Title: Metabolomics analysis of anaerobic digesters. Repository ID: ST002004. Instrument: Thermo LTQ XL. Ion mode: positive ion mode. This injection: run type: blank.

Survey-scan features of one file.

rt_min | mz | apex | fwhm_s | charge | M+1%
5.78 | 394.352 | 8.3e3 | 26 | - | -
5.78 | 459.352 | 7.9e3 | 8 | - | -
5.79 | 88.075 | 2.8e5 | 6 | - | -
5.79 | 268.097 | 2.8e4 | 8 | - | -
5.79 | 105.042 | 2.2e4 | 33 | - | -
5.79 | 523.302 | 6.2e3 | 8 | - | -
5.79 | 540.446 | 5.8e3 | 13 | - | -
5.79 | 79.969 | 5.2e3 | 23 | - | -
5.81 | 165.109 | 1.7e4 | 10 | - | -
5.81 | 397.294 | 1.2e4 | 6 | - | -
5.81 | 136.061 | 1.0e4 | 17 | - | -
5.81 | 198.922 | 9.9e3 | 50 | - | -
5.81 | 303.308 | 9.0e3 | 21 | - | -
5.81 | 129.077 | 6.8e3 | 8 | - | -
5.82 | 88.075 | 2.9e5 | 7 | - | -
5.82 | 124.086 | 1.8e4 | 42 | - | -
5.82 | 309.098 | 6.3e3 | 18 | - | -
5.82 | 377.325 | 6.2e3 | 27 | - | -
5.82 | 590.425 | 5.7e3 | 8 | - | -
5.84 | 152.959 | 1.7e4 | 7 | - | -
5.84 | 81.520 | 9.9e3 | 18 | - | -
5.84 | 123.940 | 7.7e3 | 52 | - | -
5.84 | 122.096 | 6.9e3 | 16 | - | -
5.84 | 593.202 | 5.5e3 | 18 | - | -
5.84 | 217.104 | 5.0e3 | 17 | - | -
5.85 | 83.060 | 3.4e4 | 38 | - | -
5.85 | 286.119 | 2.7e4 | 17 | - | -
5.85 | 166.974 | 1.7e4 | 31 | - | -
5.85 | 80.947 | 9.9e3 | 27 | - | -
5.85 | 69.044 | 5.9e3 | 16 | - | -
5.85 | 102.033 | 5.9e3 | 16 | - | -
5.87 | 325.072 | 2.7e4 | 37 | - | -
5.87 | 98.919 | 6.3e3 | 9 | - | -
5.87 | 286.254 | 5.7e3 | 36 | - | -
5.87 | 80.010 | 5.0e3 | 26 | - | -
5.88 | 571.219 | 1.7e4 | 32 | - | -
5.88 | 80.993 | 1.3e4 | 22 | - | -
5.88 | 107.966 | 5.2e3 | 14 | - | -
5.90 | 81.987 | 7.3e4 | 16 | - | -
5.90 | 567.329 | 5.3e3 | 8 | - | -
5.90 | 100.112 | 5.2e3 | 6 | - | -
5.91 | 111.066 | 5.2e4 | 32 | - | -
5.91 | 326.065 | 1.8e4 | 26 | - | -
5.93 | 165.109 | 2.2e4 | 10 | - | -
5.93 | 268.098 | 2.1e4 | 10 | - | -
5.93 | 168.933 | 1.6e4 | 11 | - | -
5.93 | 199.039 | 6.5e3 | 13 | - | -
5.94 | 140.001 | 2.1e4 | 40 | - | -
5.94 | 200.022 | 1.3e4 | 22 | - | -
5.94 | 289.113 | 8.6e3 | 12 | - | -
5.96 | 609.175 | 1.9e4 | 25 | - | -
5.96 | 399.999 | 1.3e4 | 26 | - | -
5.96 | 112.050 | 6.3e3 | 26 | - | -
5.96 | 158.153 | 5.7e3 | 33 | - | -
5.96 | 356.352 | 5.6e3 | 22 | - | -
5.96 | 60.057 | 5.5e3 | 17 | - | -
5.98 | 308.095 | 6.8e4 | 47 | - | -
5.98 | 274.237 | 7.6e3 | 18 | - | -
5.98 | 570.456 | 5.5e3 | 16 | - | -
5.99 | 181.028 | 2.9e4 | 29 | - | -
5.99 | 553.208 | 1.5e4 | 6 | 1 | 34
5.99 | 139.914 | 1.3e4 | 52 | - | -
6.01 | 104.992 | 5.2e4 | 29 | - | -
6.01 | 120.966 | 3.3e4 | 26 | - | -
6.01 | 326.068 | 2.4e4 | 44 | - | -
6.01 | 105.042 | 2.1e4 | 17 | - | -
6.01 | 382.028 | 2.0e4 | 29 | - | -
6.02 | 302.305 | 2.9e4 | 66 | - | -
6.02 | 194.854 | 1.1e4 | 25 | - | -
6.04 | 101.071 | 1.4e5 | 23 | - | -
6.05 | 60.044 | 2.7e5 | 5 | - | -
6.05 | 212.820 | 5.1e3 | 10 | - | -
6.07 | 96.921 | 3.9e4 | 23 | - | -
6.08 | 165.113 | 3.8e4 | 11 | - | -
6.08 | 114.892 | 2.1e4 | 29 | - | -
6.08 | 114.091 | 1.7e4 | 48 | - | -
6.08 | 375.250 | 8.4e3 | 9 | - | -
6.08 | 95.023 | 6.1e3 | 11 | - | -
6.10 | 398.002 | 3.1e4 | 35 | - | -
6.10 | 288.117 | 1.3e4 | 5 | - | -
6.10 | 384.025 | 1.1e4 | 17 | - | -
6.10 | 373.350 | 8.2e3 | 36 | - | -
6.10 | 79.029 | 8.1e3 | 16 | - | -
6.10 | 309.098 | 7.4e3 | 32 | - | -
6.10 | 199.039 | 6.5e3 | 6 | - | -
6.10 | 471.934 | 5.9e3 | 22 | - | -
6.10 | 194.572 | 5.3e3 | 54 | - | -
6.11 | 112.895 | 1.0e5 | 12 | - | -
6.14 | 165.109 | 4.2e4 | 12 | - | -
6.14 | 370.331 | 2.1e4 | 54 | 1 | 27
6.14 | 114.091 | 1.3e4 | 8 | - | -
6.16 | 118.086 | 5.1e4 | 25 | - | -
6.16 | 164.106 | 1.3e4 | 10 | - | -
6.16 | 186.828 | 7.4e3 | 8 | - | -
6.17 | 111.066 | 3.1e4 | 9 | - | -
6.17 | 408.367 | 5.9e3 | 10 | - | -
6.19 | 326.068 | 1.2e4 | 17 | - | -
6.19 | 59.061 | 8.9e3 | 6 | - | -
6.21 | 546.398 | 1.2e4 | 115 | - | -
6.22 | 64.015 | 2.8e5 | 5 | - | -
6.22 | 81.044 | 9.7e3 | 20 | - | -
6.22 | 105.042 | 8.4e3 | 34 | - | -
6.22 | 344.227 | 6.4e3 | 33 | - | -
6.22 | 391.284 | 6.2e3 | 25 | - | -
6.24 | 60.044 | 2.9e5 | 10 | - | -
6.24 | 124.086 | 2.3e4 | 48 | - | -
6.24 | 98.918 | 9.7e3 | 10 | - | -
6.24 | 455.960 | 4.9e3 | 17 | - | -
6.25 | 120.966 | 2.4e4 | 7 | - | -
6.25 | 186.995 | 1.1e4 | 9 | - | -
6.25 | 415.324 | 9.9e3 | 51 | - | -
6.27 | 458.346 | 3.9e4 | 191 | - | -
6.27 | 165.109 | 3.7e4 | 4 | - | -
6.27 | 164.106 | 1.6e4 | 15 | - | -
6.27 | 59.059 | 1.5e4 | 4 | - | -
6.28 | 64.015 | 2.3e5 | 6 | - | -
6.28 | 217.104 | 6.9e3 | 33 | - | -
6.28 | 153.063 | 5.2e3 | 22 | - | -
6.30 | 364.091 | 7.0e3 | 15 | - | -
6.31 | 503.376 | 9.4e3 | 74 | - | -
6.31 | 95.060 | 6.8e3 | 42 | - | -
6.33 | 82.052 | 8.6e3 | 19 | - | -
6.33 | 56.049 | 5.6e3 | 18 | - | -
6.34 | 69.044 | 6.5e3 | 12 | - | -
6.36 | 165.109 | 3.7e4 | 6 | - | -
6.37 | 286.118 | 2.1e4 | 13 | - | -
6.37 | 286.108 | 9.9e3 | 15 | - | -
6.37 | 155.154 | 5.6e3 | 6 | - | -
6.39 | 60.044 | 3.1e5 | 5 | - | -
6.39 | 64.015 | 2.2e5 | 5 | - | -
6.39 | 325.072 | 1.1e4 | 9 | - | -
6.39 | 408.367 | 6.7e3 | 19 | - | -
6.40 | 88.075 | 1.2e5 | 43 | - | -
6.42 | 101.071 | 3.2e5 | 9 | - | -
6.42 | 165.109 | 4.8e4 | 5 | - | -
6.42 | 286.121 | 7.4e3 | 18 | - | -
6.42 | 590.424 | 5.1e3 | 16 | - | -
6.44 | 172.152 | 6.3e3 | 18 | - | -
6.44 | 114.893 | 5.4e3 | 12 | - | -
6.45 | 408.209 | 5.8e3 | 20 | - | -
6.48 | 397.294 | 8.4e3 | 11 | - | -
6.50 | 101.070 | 3.4e5 | 4 | - | -
6.50 | 60.044 | 3.2e5 | 7 | - | -
6.50 | 64.015 | 2.1e5 | 12 | - | -
6.51 | 96.921 | 1.4e4 | 14 | - | -
6.53 | 406.202 | 1.7e5 | 28 | - | -
6.53 | 496.420 | 6.7e3 | 26 | - | -
6.53 | 346.331 | 5.7e3 | 15 | - | -
6.53 | 143.081 | 5.3e3 | 34 | - | -
6.53 | 503.334 | 5.3e3 | 8 | - | -
6.53 | 289.113 | 5.1e3 | 13 | - | -
6.54 | 123.091 | 1.2e5 | 21 | - | -
6.54 | 95.024 | 6.1e3 | 27 | - | -
6.54 | 131.081 | 5.1e3 | 10 | - | -
6.56 | 79.989 | 3.1e5 | 7 | 1 | 1
6.56 | 74.096 | 7.1e4 | 115 | - | -
6.56 | 325.072 | 8.5e3 | 18 | - | -
6.56 | 288.253 | 7.5e3 | 39 | - | -
6.56 | 69.044 | 5.1e3 | 6 | - | -
6.57 | 164.106 | 2.4e4 | 6 | - | -
6.57 | 288.117 | 7.2e3 | 31 | - | -
6.59 | 407.205 | 3.9e4 | 33 | - | -
6.59 | 286.106 | 9.4e3 | 38 | - | -
6.59 | 357.355 | 7.8e3 | 18 | - | -
6.59 | 164.115 | 7.3e3 | 21 | - | -
6.59 | 83.060 | 7.0e3 | 16 | - | -
6.60 | 60.044 | 3.4e5 | 5 | - | -
6.60 | 104.992 | 1.6e4 | 17 | - | -
6.62 | 228.195 | 6.7e3 | 11 | - | -
6.62 | 199.188 | 5.2e3 | 45 | - | -
6.64 | 118.086 | 1.0e5 | 99 | - | -
6.65 | 111.066 | 3.0e4 | 17 | - | -
6.67 | 79.989 | 3.4e5 | 6 | - | -
6.67 | 66.149 | 7.1e3 | 101 | - | -
6.67 | 146.980 | 5.8e3 | 17 | - | -
6.67 | 155.154 | 4.9e3 | 14 | - | -
6.70 | 291.271 | 6.0e3 | 11 | - | -
6.71 | 274.237 | 2.2e4 | 27 | - | -
6.71 | 329.324 | 1.0e4 | 25 | - | -
6.71 | 388.253 | 7.7e3 | 11 | - | -
6.73 | 60.044 | 3.5e5 | 8 | - | -
6.73 | 64.015 | 1.9e5 | 7 | - | -
6.73 | 114.091 | 1.3e4 | 16 | - | -
6.73 | 397.294 | 8.1e3 | 9 | - | -
6.73 | 146.093 | 6.9e3 | 20 | - | -
6.73 | 350.326 | 5.0e3 | 17 | - | -
6.74 | 165.109 | 7.9e4 | 23 | - | -
6.74 | 290.268 | 3.2e4 | 23 | - | -
6.74 | 316.321 | 1.4e4 | 27 | - | -
6.74 | 56.049 | 7.7e3 | 16 | - | -
6.74 | 98.918 | 7.2e3 | 27 | - | -
6.74 | 104.107 | 6.8e3 | 22 | - | -
6.74 | 172.152 | 6.5e3 | 15 | - | -
6.74 | 212.086 | 5.7e3 | 25 | - | -
6.76 | 274.274 | 2.3e5 | 27 | - | -
6.76 | 242.284 | 2.3e5 | 23 | 1 | 11
6.76 | 81.044 | 1.1e4 | 10 | - | -
6.76 | 199.039 | 6.8e3 | 5 | - | -
6.76 | 424.363 | 6.7e3 | 18 | - | -
6.76 | 399.358 | 6.2e3 | 28 | - | -
